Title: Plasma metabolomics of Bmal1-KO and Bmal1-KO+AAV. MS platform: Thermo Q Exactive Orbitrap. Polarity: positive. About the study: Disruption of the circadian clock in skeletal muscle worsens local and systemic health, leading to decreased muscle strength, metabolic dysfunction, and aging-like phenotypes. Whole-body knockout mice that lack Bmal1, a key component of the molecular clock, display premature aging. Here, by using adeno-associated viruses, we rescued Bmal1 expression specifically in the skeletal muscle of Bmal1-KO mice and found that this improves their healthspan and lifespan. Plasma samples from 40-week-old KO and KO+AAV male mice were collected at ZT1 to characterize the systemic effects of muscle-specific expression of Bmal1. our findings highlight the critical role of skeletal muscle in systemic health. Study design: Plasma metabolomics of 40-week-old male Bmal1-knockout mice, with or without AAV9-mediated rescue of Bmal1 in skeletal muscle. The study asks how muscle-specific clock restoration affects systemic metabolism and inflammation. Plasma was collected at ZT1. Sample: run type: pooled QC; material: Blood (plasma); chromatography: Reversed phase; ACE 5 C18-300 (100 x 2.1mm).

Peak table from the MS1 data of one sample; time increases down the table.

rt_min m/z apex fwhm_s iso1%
14.81 785.650 3.0e4 7 -
14.81 876.562 4.6e4 54 -
14.81 191.142 2.9e4 8 -
14.82 206.166 1.3e5 4 -
14.82 281.164 6.6e4 6 -
14.82 680.478 4.5e4 34 -
14.82 223.205 3.4e4 44 -
14.82 165.091 1.9e5 5 -
14.82 283.174 6.1e4 5 -
14.82 91.054 2.9e5 4 9
14.82 197.189 6.9e4 5 -
14.83 190.049 1.1e5 4 -
14.83 487.359 5.7e4 5 -
14.83 358.200 3.3e4 3 -
14.83 121.028 3.7e4 5 -
14.83 132.035 3.1e4 7 -
14.84 335.124 2.2e5 3 20
14.84 351.098 6.1e4 3 -
14.84 95.086 4.6e4 72 -
14.84 212.052 3.4e4 4 -
14.84 301.140 3.6e5 5 19
14.84 233.189 7.7e4 3 -
14.84 297.289 3.2e4 6 -
14.84 228.231 1.0e5 4 -
14.84 317.114 3.7e4 2 -
14.84 344.185 3.1e4 3 -
14.85 90.507 1.5e5 5 -
14.85 289.237 2.9e4 2 -
14.85 297.240 1.2e5 3 19
14.85 117.091 5.8e4 4 -
14.85 292.284 5.7e4 6 -
14.86 195.993 6.0e4 71 -
14.87 380.336 1.2e5 4 26
14.87 336.326 1.0e5 5 -
14.87 209.189 9.2e4 6 -
14.87 363.309 4.1e4 4 -
14.87 376.318 3.2e4 5 -
14.88 524.370 3.2e5 6 28
14.88 104.107 8.3e4 6 -
14.88 171.174 5.0e4 10 -
14.88 221.189 3.4e4 5 -
14.89 546.352 4.3e4 5 -
14.89 228.204 4.0e4 9 -
14.89 421.764 3.2e4 11 -
14.90 443.333 2.0e5 5 -
14.90 90.507 1.5e5 8 -
14.90 239.148 1.2e5 5 -
14.90 422.355 4.2e4 5 -
14.91 421.351 1.8e5 5 -
14.92 444.336 4.6e4 5 -
14.92 77.999 9.2e4 48 -
14.93 463.129 3.3e5 2 40
14.93 144.982 3.3e5 120 -
14.93 445.119 2.7e5 3 39
14.93 480.156 1.8e5 3 42
14.93 371.100 1.2e5 3 34
14.93 297.082 9.8e4 3 32
14.93 190.071 8.0e4 3 -
14.93 149.045 6.2e4 3 -
14.93 857.583 5.3e4 48 -
14.93 336.309 1.2e5 3 -
14.93 485.112 4.1e4 3 -
14.94 223.063 1.2e5 3 -
14.94 167.055 5.2e4 3 -
14.94 319.283 8.8e4 3 -
14.95 99.014 1.6e5 57 -
14.95 337.312 3.1e4 3 -
14.95 341.266 3.0e4 4 -
14.96 420.762 9.0e4 83 -
14.96 225.221 5.5e4 8 -
14.97 281.259 6.6e4 6 -
14.97 71.086 3.7e4 37 -
14.97 195.122 3.4e5 6 -
14.97 399.307 1.7e5 4 -
14.97 87.044 6.6e4 48 -
14.97 304.299 6.4e4 14 -
14.97 183.988 5.1e4 53 -
14.97 464.388 3.2e4 71 -
14.97 396.357 7.5e4 4 -
14.97 378.285 3.7e4 3 -
14.99 400.310 3.9e4 5 -
15.00 87.056 4.7e4 11 -
15.00 431.249 3.5e4 25 -
15.00 161.132 3.5e4 37 -
15.01 154.990 3.0e5 84 -
15.01 778.533 1.3e5 54 49
15.01 856.579 9.9e4 65 -
15.02 180.989 5.8e4 67 -
15.02 138.995 3.3e4 58 -
15.03 90.507 1.7e5 5 -
15.03 117.028 5.4e4 40 -
15.03 340.357 5.3e4 19 -
15.04 275.257 1.9e5 3 20
15.04 292.284 9.4e4 3 19
15.06 133.086 4.9e4 6 -
15.06 170.096 3.0e4 33 -
15.07 97.515 1.8e5 73 -
15.07 269.246 9.5e4 20 -
15.07 352.335 3.8e4 5 -
15.07 299.257 3.4e4 4 -
15.07 147.116 2.8e4 47 -
15.07 355.281 1.8e5 5 25
15.07 146.980 1.5e5 111 -
15.07 418.747 3.1e4 22 -
15.07 822.536 2.9e4 38 -
15.08 221.190 3.3e4 5 -
15.09 119.014 3.3e4 6 -
15.10 113.964 1.7e5 69 -
15.10 90.507 1.6e5 10 -
15.10 131.974 2.9e4 34 -
15.10 253.215 4.9e4 18 -
15.12 628.495 4.6e4 6 -
15.12 224.011 5.0e4 37 -
15.12 88.509 4.7e4 20 -
15.14 286.273 3.4e4 5 -
15.15 403.231 1.5e5 3 24
15.16 740.519 3.6e4 29 75
15.16 281.259 3.4e4 5 -
15.16 304.247 1.7e5 3 20
15.16 287.221 1.2e5 3 19
15.16 309.203 5.2e4 3 -
15.16 329.158 3.2e4 4 -
15.16 141.958 2.4e5 72 -
15.17 89.060 9.4e4 12 -
15.17 307.303 3.8e4 4 -
15.17 289.273 2.0e5 5 -
15.17 195.137 3.7e4 1 -
15.18 311.255 9.9e4 6 -
15.18 107.070 3.2e5 5 -
15.18 306.299 1.6e5 5 -
15.18 584.471 9.6e4 7 36
15.19 91.505 7.1e4 42 -
15.20 290.277 4.0e4 6 -
15.20 299.257 3.2e4 6 -
15.21 748.525 1.1e5 24 -
15.22 90.009 4.0e4 39 -
15.22 349.200 7.8e4 3 -
15.24 313.273 3.0e4 10 -
15.24 251.200 3.1e4 5 -
15.25 159.969 7.8e4 65 -
15.25 300.289 3.1e4 4 -
15.26 540.445 2.0e5 6 32
15.28 130.533 5.3e4 8 -
15.28 90.507 1.6e5 1 -
15.29 749.530 5.8e4 20 -
15.30 725.556 7.2e4 34 51
15.30 280.263 4.1e4 4 -
15.30 352.335 3.3e4 4 -
15.31 90.507 1.6e5 2 -
15.32 444.763 3.0e4 25 -
15.35 90.507 1.5e5 2 -
15.36 794.057 3.0e4 4 -
15.37 421.264 4.8e4 50 -
15.37 399.763 3.7e4 12 40
15.37 479.393 2.8e4 6 -
15.38 90.507 1.5e5 1 -
15.38 91.505 7.1e4 10 -
15.39 419.754 1.1e5 44 -
15.39 352.290 6.7e4 35 -
15.40 356.351 3.3e4 4 -
15.41 457.349 7.8e4 6 31
15.41 435.366 6.0e4 6 29
15.41 239.148 6.0e4 8 -
15.43 766.532 5.8e4 19 -
15.43 290.277 3.4e4 3 -
15.43 90.507 1.5e5 2 -
15.44 91.505 5.9e4 1 -
15.44 420.256 5.4e4 31 -
15.45 767.538 2.9e4 23 -
15.45 443.372 8.0e4 3 26
15.45 802.531 3.5e4 44 -
15.45 460.398 3.2e4 3 -
15.46 90.507 1.5e5 2 -
15.46 91.505 7.8e4 1 -
15.47 406.747 3.0e5 61 -
15.47 228.231 1.1e5 4 -
15.47 99.014 1.4e5 27 -
15.48 391.251 4.6e4 2 -
15.49 352.320 1.5e5 4 26
15.49 356.351 3.0e4 4 -
15.50 90.507 1.5e5 1 -
15.50 91.505 6.6e4 6 -
15.50 391.340 2.7e5 7 25
15.50 195.122 1.9e5 9 -
15.51 413.322 7.9e4 7 27
15.52 185.190 4.5e4 7 -
15.52 820.582 4.2e4 31 -
15.52 90.507 1.6e5 2 -
15.54 303.231 9.9e4 4 -
15.54 217.158 6.2e4 4 -
15.54 283.262 6.8e4 8 -
15.54 90.507 1.7e5 3 -
15.55 333.299 5.4e4 6 -
15.55 310.309 4.0e4 175 -
15.56 397.382 4.6e4 28 -
15.56 222.156 4.0e4 5 -
15.56 352.792 3.7e4 11 -
15.56 301.236 3.0e4 3 -
15.57 343.786 1.8e5 46 -
15.57 457.349 4.5e4 4 -
15.57 225.090 3.7e4 4 -
15.57 407.248 1.5e5 64 -
15.57 398.760 5.1e4 40 -
15.59 251.046 1.7e5 4 17
15.59 90.507 1.4e5 1 -
15.59 91.505 6.7e4 4 -
15.59 363.171 4.8e4 3 -
15.59 464.357 9.2e4 3 29
15.59 459.244 5.2e4 53 -
15.60 90.507 1.7e5 1 -
15.60 837.614 6.2e4 82 -
15.60 407.181 4.3e4 34 -
15.60 226.097 3.3e4 5 -
15.61 369.300 1.0e5 8 -
15.61 347.314 2.1e5 7 24
15.62 402.320 7.9e4 3 25
15.64 184.073 7.0e4 109 -
15.64 90.507 1.6e5 3 -
15.64 457.349 4.5e4 5 -
15.65 407.748 1.2e5 80 -
15.65 202.143 3.0e4 43 -
15.65 388.341 1.2e5 10 31
15.66 372.318 1.7e5 10 -
15.66 391.340 1.7e5 4 26
15.66 129.054 4.1e4 12 -
15.66 289.273 3.9e4 4 -
15.67 91.505 6.2e4 1 -
15.67 259.190 5.0e4 8 -
15.67 98.014 1.8e5 140 -
15.67 90.507 1.6e5 1 -
15.69 393.296 9.3e4 9 -
15.69 94.546 2.9e4 9 -
15.69 90.507 1.4e5 1 -
15.69 744.551 3.2e4 4 -
15.70 311.294 3.8e4 4 -
15.71 90.507 1.5e5 1 -
15.71 91.505 6.5e4 4 -
15.71 132.035 3.1e4 4 -
15.72 432.763 4.8e4 26 -
15.73 156.042 3.1e4 8 -
15.74 407.344 2.9e4 4 -
15.74 303.288 8.3e4 7 22
15.75 87.044 5.0e4 1 -
15.75 325.271 4.2e4 7 -
15.75 320.315 8.2e4 7 23
15.75 107.070 1.9e5 8 -
15.75 392.343 4.2e4 4 -
15.76 91.505 6.4e4 3 -
15.77 348.318 3.8e4 4 -
15.77 371.100 2.4e5 3 33
15.77 537.148 4.4e4 3 -
15.77 223.063 4.2e4 3 -
15.78 408.249 5.4e4 54 -
15.78 90.507 1.5e5 2 -
15.78 519.137 4.4e4 4 -
15.78 700.570 3.9e4 12 -
15.78 520.139 2.9e4 3 -
15.78 200.164 3.8e4 4 -
15.79 199.205 5.3e4 8 -
15.81 87.044 4.7e4 1 -
15.83 409.370 1.3e5 4 15
15.83 420.332 5.3e4 3 -
15.84 392.344 3.1e4 4 -
15.84 795.571 3.0e4 9 -
15.85 90.507 1.7e5 7 -
15.85 235.205 1.1e5 5 19
15.85 91.505 7.0e4 2 -
15.85 744.549 3.8e4 12 -
15.86 365.344 1.1e5 4 18
15.88 402.320 4.0e4 4 -
15.89 478.329 5.1e4 94 -
15.90 270.278 1.2e5 4 19
15.90 418.747 4.8e4 33 -
15.90 86.095 2.9e4 18 -
15.91 320.315 5.6e4 3 -
15.92 313.273 3.6e4 8 -
15.92 331.283 3.1e4 4 -
15.94 348.318 3.1e4 4 -
15.95 433.766 3.0e4 7 -
15.96 213.221 3.0e4 5 -
15.96 297.278 3.5e4 8 -
15.96 339.288 3.0e4 40 -
15.98 818.602 3.2e4 12 -
15.99 89.507 3.3e5 5 -
15.99 781.051 4.1e4 6 -
15.99 770.061 3.1e4 11 -
16.00 320.315 5.3e4 3 -
16.01 303.288 6.2e4 4 -
16.01 156.042 3.0e4 3 -
16.01 90.507 1.8e5 8 -
16.02 91.505 5.8e4 2 -
16.03 198.148 4.1e4 4 -
16.03 89.507 3.2e5 4 -
16.03 200.164 1.1e5 4 -
16.04 216.159 6.0e4 4 -
16.04 419.250 3.5e4 5 -
16.05 90.507 1.6e5 4 -
16.05 91.505 7.8e4 2 -
16.05 794.553 3.7e4 4 -
16.06 122.547 8.1e4 1 -
16.06 104.107 7.7e4 1 -
16.06 199.205 3.9e4 10 -
16.06 109.022 2.3e5 6 -
16.06 171.992 6.6e4 18 -
16.07 89.507 3.5e5 3 -
16.07 199.987 3.0e4 8 -
16.07 344.288 2.8e4 3 -
16.08 406.248 4.0e4 12 -
16.08 356.293 3.0e4 3 -
16.08 256.262 9.1e4 4 21
16.10 158.961 3.3e4 4 -
16.12 259.190 8.2e4 5 -
16.12 337.234 9.7e4 5 -
16.13 332.278 3.0e5 4 24
16.14 90.507 1.7e5 2 -
16.15 109.022 2.1e5 4 -
16.16 91.505 6.4e4 3 -
16.17 114.017 5.2e4 11 -
16.17 217.158 2.9e4 3 -
16.18 239.236 2.9e4 6 -
16.19 331.283 1.4e5 4 -
16.19 313.272 7.3e4 5 -
16.19 91.505 7.3e4 5 -
16.19 446.337 2.8e4 20 -
16.19 467.315 2.8e4 21 -
16.19 282.278 7.9e4 4 -
16.19 234.132 3.5e4 6 -
16.21 445.333 9.3e4 23 -
16.21 463.363 4.2e4 21 -
16.21 436.230 2.3e5 102 -
16.21 751.545 5.0e4 21 -
16.21 419.314 3.2e4 29 -
16.22 90.507 1.9e5 10 -
16.23 109.022 2.0e5 4 -
16.25 408.746 3.9e4 32 -
16.25 84.064 2.7e5 41 -
16.25 750.542 9.8e4 21 -
16.25 354.335 6.1e4 5 31
16.25 634.539 3.3e4 29 -
16.25 794.564 3.2e4 1 -
16.26 336.325 3.3e4 7 -
16.26 89.507 2.5e5 1 -
16.26 462.360 1.2e5 26 -
16.26 729.587 2.9e4 16 57
16.27 91.505 7.2e4 2 -
16.27 424.396 4.8e4 53 -
16.29 443.409 9.3e4 111 -
16.29 744.542 3.1e4 2 -
16.30 89.507 2.6e5 3 -
16.32 794.565 3.6e4 3 -
16.33 89.507 2.8e5 1 -
16.33 90.507 1.9e5 3 -
16.33 337.166 4.0e4 80 -
16.35 91.505 7.6e4 3 -
16.36 442.406 2.8e5 116 -
16.36 89.507 2.8e5 4 -
16.37 381.351 1.0e5 21 34
16.38 303.288 3.1e4 4 -
16.40 794.554 5.6e4 11 -
16.40 90.507 1.8e5 6 -
16.41 89.507 2.4e5 3 -
16.42 794.566 4.3e4 2 -
16.45 452.239 4.4e4 7 -
16.45 213.221 3.6e4 12 -
16.45 91.505 7.8e4 6 -
16.45 308.294 3.0e4 4 -
16.46 89.507 2.4e5 2 -
16.46 115.574 3.9e4 41 -
16.47 100.510 1.3e5 129 -
16.47 202.143 2.9e4 3 -
16.47 794.566 4.7e4 1 -
16.48 90.507 1.7e5 1 -
16.48 109.516 5.7e4 8 -
16.49 89.507 2.3e5 2 -
16.50 90.507 1.6e5 1 -
16.50 91.505 7.2e4 1 -
16.50 744.541 3.1e4 1 -
16.51 794.556 5.7e4 3 -
16.51 143.959 2.9e4 25 -
16.51 99.512 3.4e5 128 -
16.51 108.518 1.2e5 11 -
16.51 437.229 4.1e4 43 -
16.52 90.507 2.0e5 2 -
16.52 398.339 5.3e4 11 -
16.54 358.367 5.4e4 6 -
16.54 794.566 4.0e4 2 -
16.54 90.507 1.8e5 2 -
16.55 831.570 1.7e5 35 -
16.56 830.566 3.5e5 38 -
16.56 91.505 7.3e4 1 -
16.58 87.044 5.3e4 2 -
16.58 111.522 2.6e5 130 -
16.58 90.507 1.9e5 6 -
16.58 91.505 6.7e4 1 -
16.59 769.550 4.5e4 17 -
16.60 91.505 6.8e4 1 -
16.60 785.643 2.9e4 3 -
16.62 89.507 1.9e5 5 -
16.63 91.505 9.2e4 3 -
16.63 814.618 7.8e4 94 -
